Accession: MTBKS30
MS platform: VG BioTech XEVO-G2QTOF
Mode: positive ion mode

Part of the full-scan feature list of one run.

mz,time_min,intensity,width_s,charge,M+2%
470.299,6.54,4.0e2,2,-,-
130.010,6.54,2.1e2,2,-,-
143.038,6.54,1.9e2,4,-,-
127.038,6.54,1.4e2,3,-,-
199.029,6.54,1.4e2,3,-,-
238.124,6.54,1.3e2,2,-,-
443.320,6.55,2.0e2,2,-,-
188.960,6.55,1.4e2,5,-,-
277.213,6.55,1.3e2,3,-,-
171.140,6.55,1.6e2,4,-,-
156.990,6.55,1.2e2,8,-,-
130.051,6.55,1.2e2,2,-,-
147.930,6.56,1.5e2,2,-,-
154.990,6.56,1.4e2,4,-,-
185.152,6.56,1.4e2,5,-,-
135.117,6.56,1.4e2,2,-,-
169.976,6.57,3.3e2,4,-,-
223.169,6.57,1.6e2,3,-,-
139.110,6.57,1.5e2,2,-,-
153.127,6.57,2.9e2,2,-,-
102.012,6.57,1.8e2,5,-,-
143.038,6.57,1.8e2,1,-,-
186.954,6.57,1.5e2,6,-,-
131.533,6.57,1.4e2,4,-,-
449.105,6.57,3.1e2,2,-,-
169.980,6.57,2.7e2,4,-,-
188.955,6.57,2.3e2,2,-,-
620.325,6.57,2.0e2,1,-,-
111.521,6.58,2.5e2,1,-,-
91.505,6.58,1.4e2,2,-,-
186.982,6.58,2.0e2,9,-,-
142.122,6.58,1.2e2,2,-,-
153.123,6.58,2.0e2,2,-,-
130.966,6.58,1.8e2,2,-,-
139.986,6.59,1.8e2,7,-,-
308.112,6.60,2.4e2,5,-,-
149.930,6.60,2.0e2,4,-,-
707.354,6.60,1.4e2,3,-,-
475.182,6.61,2.6e2,2,-,-
619.315,6.61,1.9e2,4,-,-
190.959,6.61,1.4e2,8,-,-
1021.400,6.62,4.3e2,4,-,-
1038.375,6.62,3.9e2,6,-,-
551.168,6.62,3.1e2,5,-,-
1023.386,6.62,2.9e2,3,-,-
475.163,6.62,2.4e2,6,-,-
476.182,6.62,2.3e2,6,-,-
304.575,6.62,2.2e2,5,-,-
287.595,6.62,2.0e2,5,-,-
594.181,6.62,1.8e2,4,-,-
1059.358,6.62,1.7e2,4,-,-
581.255,6.62,1.4e2,5,-,-
596.259,6.62,1.3e2,3,-,-
332.085,6.64,2.6e2,3,-,-
316.612,6.64,2.2e2,5,2,-
533.184,6.64,1.8e2,3,-,-
325.595,6.64,1.6e2,6,-,-
491.170,6.64,1.5e2,6,-,-
537.230,6.64,1.2e2,6,-,-
326.086,6.65,4.5e2,6,2,-
836.397,6.65,2.4e2,7,-,-
324.099,6.65,1.7e2,5,-,-
836.441,6.66,4.2e2,7,-,-
502.282,6.66,2.0e2,4,-,-
838.440,6.70,1.3e2,7,-,-
192.141,6.70,1.3e2,4,-,-
837.439,6.71,1.4e2,7,-,-
828.384,6.71,1.7e2,5,1,-
192.135,6.71,1.3e2,5,-,-
836.413,6.71,2.3e2,4,-,-
102.012,6.72,1.9e2,3,-,-
142.119,6.72,1.3e2,5,-,-
186.955,6.72,1.2e2,7,-,-
149.931,6.73,1.5e2,4,-,-
182.985,6.73,1.5e2,3,-,-
449.108,6.73,2.7e2,2,-,-
495.206,6.74,3.9e2,2,-,-
143.040,6.74,2.8e2,3,-,-
617.302,6.74,1.5e2,4,-,-
167.145,6.74,1.5e2,1,-,-
171.152,6.74,1.3e2,2,-,-
503.214,6.74,4.7e2,1,-,-
186.978,6.75,1.6e2,3,-,-
130.049,6.75,1.3e2,1,-,-
153.123,6.75,1.3e2,4,-,-
616.289,6.75,4.3e2,2,-,-
558.257,6.75,3.7e2,2,-,-
616.305,6.75,3.4e2,3,-,-
509.177,6.75,2.3e2,1,-,-
586.279,6.76,3.1e2,3,-,-
90.506,6.76,2.2e2,9,-,-
147.932,6.76,2.2e2,1,-,-
494.195,6.76,1.5e2,2,-,-
503.223,6.76,1.2e2,2,-,-
541.224,6.76,4.2e2,3,-,-
130.008,6.76,4.0e2,3,-,-
579.186,6.76,2.7e2,2,-,-
598.284,6.76,2.7e2,1,-,-
523.217,6.76,2.3e2,3,-,-
580.182,6.76,2.2e2,3,-,-
